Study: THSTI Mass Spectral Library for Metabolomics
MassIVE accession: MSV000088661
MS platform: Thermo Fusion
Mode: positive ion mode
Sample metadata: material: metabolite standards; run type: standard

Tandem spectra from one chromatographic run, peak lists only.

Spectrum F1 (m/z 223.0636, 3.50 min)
(141.171, 0.45); (176.906, 0.47); (187.998, 0.43); (209.013, 1.00)

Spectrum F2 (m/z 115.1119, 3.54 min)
(71.007, 0.06); (79.087, 0.06); (80.998, 0.06); (81.001, 0.10); (90.948, 0.12)
(91.058, 1.00); (92.058, 0.07); (92.061, 0.09); (95.017, 0.08); (96.996, 0.12)

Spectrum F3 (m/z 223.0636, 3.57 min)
(79.922, 0.24); (84.061, 0.23); (118.044, 0.23); (144.137, 0.21); (149.060, 0.28)
(169.219, 0.21); (173.086, 0.23); (209.003, 0.20); (209.014, 1.00); (218.063, 0.24)

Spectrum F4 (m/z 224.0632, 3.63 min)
(53.905, 0.25); (119.000, 0.23); (138.178, 0.23); (151.888, 0.26); (163.119, 0.26)
(209.013, 1.00)

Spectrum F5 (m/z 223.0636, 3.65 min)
(54.795, 0.11); (58.328, 0.12); (66.581, 0.10); (103.611, 0.11); (173.519, 1.00)
(173.528, 0.43); (202.262, 0.09); (209.013, 0.21); (217.749, 0.11)

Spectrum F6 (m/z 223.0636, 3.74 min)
(91.058, 0.71); (97.971, 0.49); (127.130, 0.43); (209.013, 1.00)

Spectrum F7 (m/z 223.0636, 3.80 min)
(52.968, 0.23); (82.042, 0.21); (132.945, 0.26); (167.145, 0.24); (171.958, 0.22)
(209.013, 1.00)

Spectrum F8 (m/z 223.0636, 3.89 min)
(52.073, 0.57); (54.949, 0.59); (59.010, 0.64); (209.013, 1.00)

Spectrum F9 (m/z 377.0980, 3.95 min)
(182.851, 0.04); (185.025, 0.18); (203.034, 1.00); (214.004, 0.05); (221.045, 0.27)
(231.030, 0.13); (232.014, 0.08); (245.004, 0.04); (273.159, 0.04); (346.268, 0.04)

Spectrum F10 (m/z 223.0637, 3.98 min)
(83.919, 0.68); (89.882, 0.67); (156.944, 0.81); (209.013, 1.00)

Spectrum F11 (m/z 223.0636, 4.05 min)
(50.586, 0.07); (56.222, 0.09); (81.304, 0.08); (84.465, 0.08); (95.556, 0.08)
(102.903, 0.08); (173.522, 1.00); (196.900, 0.08); (209.013, 0.11)

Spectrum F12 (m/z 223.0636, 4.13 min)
(56.967, 0.57); (58.089, 0.55); (126.063, 0.46); (141.971, 0.50); (189.833, 0.49)
(209.013, 1.00)

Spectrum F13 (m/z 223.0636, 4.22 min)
(84.003, 0.74); (170.788, 0.80); (181.997, 0.79); (209.013, 1.00); (216.213, 0.76)

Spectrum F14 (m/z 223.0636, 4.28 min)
(91.999, 0.79); (135.018, 0.68); (169.105, 0.76); (209.013, 1.00)

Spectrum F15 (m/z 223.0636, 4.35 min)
(60.314, 0.18); (62.029, 0.18); (78.827, 0.19); (86.045, 0.18); (140.445, 0.23)
(160.459, 0.21); (173.518, 1.00); (173.527, 0.93); (177.241, 0.20); (209.014, 0.26)

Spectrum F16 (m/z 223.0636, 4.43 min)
(56.042, 0.53); (60.899, 0.62); (91.937, 0.65); (110.998, 0.68); (146.929, 0.54)
(167.107, 0.60); (209.013, 1.00)

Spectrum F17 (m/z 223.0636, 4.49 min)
(67.055, 0.73); (72.966, 0.84); (135.856, 0.75); (137.150, 1.00); (170.943, 0.91)

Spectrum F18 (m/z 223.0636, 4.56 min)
(58.084, 0.63); (111.966, 0.48); (147.828, 0.51); (209.013, 1.00)

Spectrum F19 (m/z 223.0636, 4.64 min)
(98.881, 0.47); (106.081, 0.54); (114.965, 0.44); (131.921, 0.47); (163.806, 0.52)
(209.013, 1.00)

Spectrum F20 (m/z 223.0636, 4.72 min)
(52.317, 0.09); (64.216, 0.08); (74.486, 0.08); (125.591, 0.08); (130.389, 0.09)
(134.904, 0.08); (136.583, 0.08); (138.994, 0.08); (145.487, 0.08); (173.524, 1.00)

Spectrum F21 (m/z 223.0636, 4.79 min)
(83.885, 0.62); (142.074, 0.61); (169.934, 0.72); (209.013, 1.00)

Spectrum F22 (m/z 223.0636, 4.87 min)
(63.051, 0.74); (99.946, 0.90); (209.013, 1.00); (210.958, 0.72)

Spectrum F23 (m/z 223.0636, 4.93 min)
(50.031, 0.83); (103.962, 0.74); (149.024, 0.75); (160.166, 0.85); (167.843, 0.79)
(177.121, 0.87); (209.013, 1.00)

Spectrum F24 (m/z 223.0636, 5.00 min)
(58.947, 0.69); (100.970, 0.96); (144.945, 1.00); (148.090, 0.76)

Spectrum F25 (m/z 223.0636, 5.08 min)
(51.734, 0.06); (53.393, 0.07); (54.158, 0.06); (66.365, 0.08); (98.161, 0.07)
(111.643, 0.08); (173.523, 1.00); (180.231, 0.07); (181.194, 0.07); (209.013, 0.12)

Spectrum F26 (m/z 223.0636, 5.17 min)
(54.071, 0.91); (63.916, 0.87); (87.981, 0.83); (128.930, 1.00); (149.024, 1.00)
(182.038, 0.84); (191.791, 0.82)

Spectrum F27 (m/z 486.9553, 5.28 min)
(126.043, 0.06); (175.974, 0.07); (227.995, 1.00); (246.006, 0.13); (255.716, 0.06)
(280.816, 0.06); (291.959, 0.08); (384.117, 0.07); (404.493, 0.06); (444.931, 0.06)

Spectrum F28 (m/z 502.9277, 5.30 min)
(65.959, 0.23); (176.055, 0.21); (198.071, 0.23); (212.018, 0.33); (230.029, 1.00)
(245.985, 0.93); (269.029, 0.21); (343.056, 0.22); (408.918, 0.25); (426.442, 0.22)

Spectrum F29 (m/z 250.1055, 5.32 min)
(61.930, 0.04); (79.921, 0.05); (122.946, 0.04); (132.045, 1.00); (133.049, 0.21)
(146.061, 0.09); (182.996, 0.04); (232.017, 0.04)

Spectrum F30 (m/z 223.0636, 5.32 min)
(113.011, 0.83); (113.065, 0.96); (113.095, 0.95); (122.958, 1.00)

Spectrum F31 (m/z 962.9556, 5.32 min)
(68.069, 0.04); (151.941, 0.04); (194.020, 0.32); (257.981, 1.00); (284.109, 0.04)
(394.263, 0.04); (398.782, 0.04); (412.675, 0.04)

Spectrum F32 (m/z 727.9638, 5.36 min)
(147.098, 0.04); (148.926, 0.04); (154.911, 0.03); (166.024, 0.04); (194.019, 0.57)
(212.930, 0.03); (257.981, 1.00); (466.239, 0.04); (568.702, 0.04); (663.237, 0.04)

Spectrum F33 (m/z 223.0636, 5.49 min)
(52.579, 0.14); (60.150, 0.13); (60.750, 0.12); (64.606, 0.13); (79.406, 0.12)
(84.565, 0.14); (119.164, 0.14); (127.988, 0.13); (173.521, 1.00); (209.014, 0.17)

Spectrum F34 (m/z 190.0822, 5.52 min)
(58.963, 0.28); (62.066, 0.30); (84.960, 1.00); (87.020, 0.30); (111.036, 0.28)
(181.163, 0.25)

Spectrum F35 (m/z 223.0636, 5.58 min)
(66.900, 1.00); (115.075, 0.89); (145.056, 0.91); (153.181, 0.93); (161.871, 0.94)
(202.038, 0.92)

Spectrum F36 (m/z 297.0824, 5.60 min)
(111.974, 0.15); (181.824, 0.19); (267.000, 0.31); (276.957, 0.17); (283.033, 1.00)

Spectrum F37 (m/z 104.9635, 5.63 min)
(81.001, 0.15); (91.058, 1.00); (93.037, 0.07); (95.017, 0.18); (95.050, 0.06)
(96.996, 0.14)

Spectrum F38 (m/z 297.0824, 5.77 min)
(63.308, 0.05); (77.531, 0.05); (82.319, 0.06); (117.390, 0.06); (161.394, 0.06)
(161.787, 0.07); (164.743, 0.05); (173.523, 1.00); (267.001, 0.11); (283.033, 0.28)

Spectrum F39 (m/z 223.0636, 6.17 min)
(67.944, 0.79); (72.928, 0.79); (77.933, 0.85); (112.095, 0.78); (193.891, 1.00)
(207.168, 0.83)

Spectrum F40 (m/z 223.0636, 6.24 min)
(52.969, 0.51); (64.913, 0.51); (70.015, 0.38); (73.100, 0.44); (82.951, 0.47)
(84.960, 1.00); (115.915, 0.45); (209.015, 0.50)

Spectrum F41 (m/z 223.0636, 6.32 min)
(50.920, 0.54); (76.888, 0.60); (84.960, 1.00); (141.033, 0.61); (145.887, 0.67)
(191.029, 0.73)

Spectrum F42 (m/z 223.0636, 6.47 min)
(59.900, 0.71); (105.937, 0.69); (107.117, 0.85); (156.914, 0.83); (209.013, 1.00)

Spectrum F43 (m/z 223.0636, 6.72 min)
(64.046, 0.05); (64.238, 0.05); (66.678, 0.05); (75.515, 0.06); (92.540, 0.06)
(136.075, 0.06); (138.401, 0.06); (139.623, 0.06); (173.522, 1.00); (213.539, 0.05)

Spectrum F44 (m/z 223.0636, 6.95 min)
(54.055, 0.82); (134.075, 0.90); (170.815, 0.83); (183.138, 1.00)

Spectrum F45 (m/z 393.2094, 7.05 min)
(58.997, 0.04); (92.036, 0.04); (178.973, 0.05); (393.210, 1.00)

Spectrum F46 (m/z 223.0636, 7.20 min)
(80.970, 1.00); (81.044, 0.84); (96.000, 0.99); (135.111, 0.94)

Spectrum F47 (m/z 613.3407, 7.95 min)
(83.957, 0.05); (99.917, 0.04); (282.917, 0.04); (348.227, 0.05); (384.940, 0.05)
(442.973, 0.04); (562.941, 0.05); (613.342, 1.00)

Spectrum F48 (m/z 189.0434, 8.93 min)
(61.725, 0.06); (75.585, 0.06); (77.345, 0.06); (84.960, 1.00); (88.660, 0.06)
(168.584, 0.06); (169.074, 0.07); (173.520, 0.40); (173.529, 0.10); (187.319, 0.06)

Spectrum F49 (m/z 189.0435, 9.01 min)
(80.073, 0.07); (84.960, 1.00); (108.876, 0.06); (130.889, 0.07); (152.860, 0.06)
(161.119, 0.07)

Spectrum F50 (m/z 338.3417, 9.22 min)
(55.026, 0.04); (80.992, 0.04); (97.102, 0.05); (121.102, 0.04); (148.136, 0.04)
(225.045, 0.06); (261.081, 0.05); (279.091, 1.00); (293.108, 0.05); (297.101, 0.43)

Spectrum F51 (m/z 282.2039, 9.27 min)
(61.036, 0.02); (98.970, 0.02); (99.937, 0.02); (134.097, 0.14); (211.137, 0.04)
(250.178, 1.00); (251.183, 0.08)

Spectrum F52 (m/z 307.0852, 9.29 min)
(76.098, 0.07); (84.060, 0.06); (90.977, 0.07); (96.111, 0.06); (122.960, 0.06)
(279.091, 1.00); (297.104, 0.33)

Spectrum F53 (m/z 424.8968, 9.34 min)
(56.938, 0.06); (90.977, 1.00); (109.068, 0.07); (119.873, 0.06); (121.022, 0.06)
(127.050, 0.06); (164.088, 0.06); (176.802, 0.08); (220.935, 0.47); (285.976, 0.07)

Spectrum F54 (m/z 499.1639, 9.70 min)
(90.977, 0.52); (98.976, 0.65); (124.991, 0.58); (143.002, 1.00); (158.964, 0.46)
(185.012, 1.00); (251.060, 0.39); (259.064, 0.54); (277.075, 0.53); (453.159, 0.43)

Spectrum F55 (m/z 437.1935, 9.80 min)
(56.054, 0.01); (70.977, 0.01); (86.092, 0.01); (90.977, 0.02); (99.018, 0.01)
(99.938, 0.01); (303.121, 0.13); (437.198, 1.00)

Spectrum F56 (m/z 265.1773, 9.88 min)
(74.955, 0.10); (84.960, 0.32); (149.096, 0.11); (156.843, 0.10); (168.120, 0.09)
(175.197, 0.09); (238.762, 0.10); (240.288, 0.09); (250.158, 0.11); (265.181, 1.00)

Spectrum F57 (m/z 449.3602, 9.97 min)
(51.024, 0.09); (90.977, 0.35); (124.098, 0.09); (160.064, 0.09); (220.841, 0.09)
(224.184, 0.09); (241.201, 0.13); (309.206, 0.40); (323.162, 0.10); (449.361, 1.00)

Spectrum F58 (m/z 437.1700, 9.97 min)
(64.973, 0.04); (68.019, 0.04); (90.977, 0.09); (195.043, 0.04); (231.127, 0.05)
(244.887, 0.04); (249.783, 0.05); (303.122, 0.08); (355.867, 0.04); (437.173, 1.00)

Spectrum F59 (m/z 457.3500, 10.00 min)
(82.910, 0.03); (96.972, 0.03); (137.896, 0.03); (154.840, 0.04); (180.852, 0.04)
(184.124, 0.04); (194.220, 0.03); (207.241, 0.04); (333.903, 0.04); (457.350, 1.00)

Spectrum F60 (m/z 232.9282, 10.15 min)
(64.024, 0.20); (64.035, 0.19); (71.982, 0.22); (84.961, 1.00); (175.048, 0.23)
(201.002, 0.22)
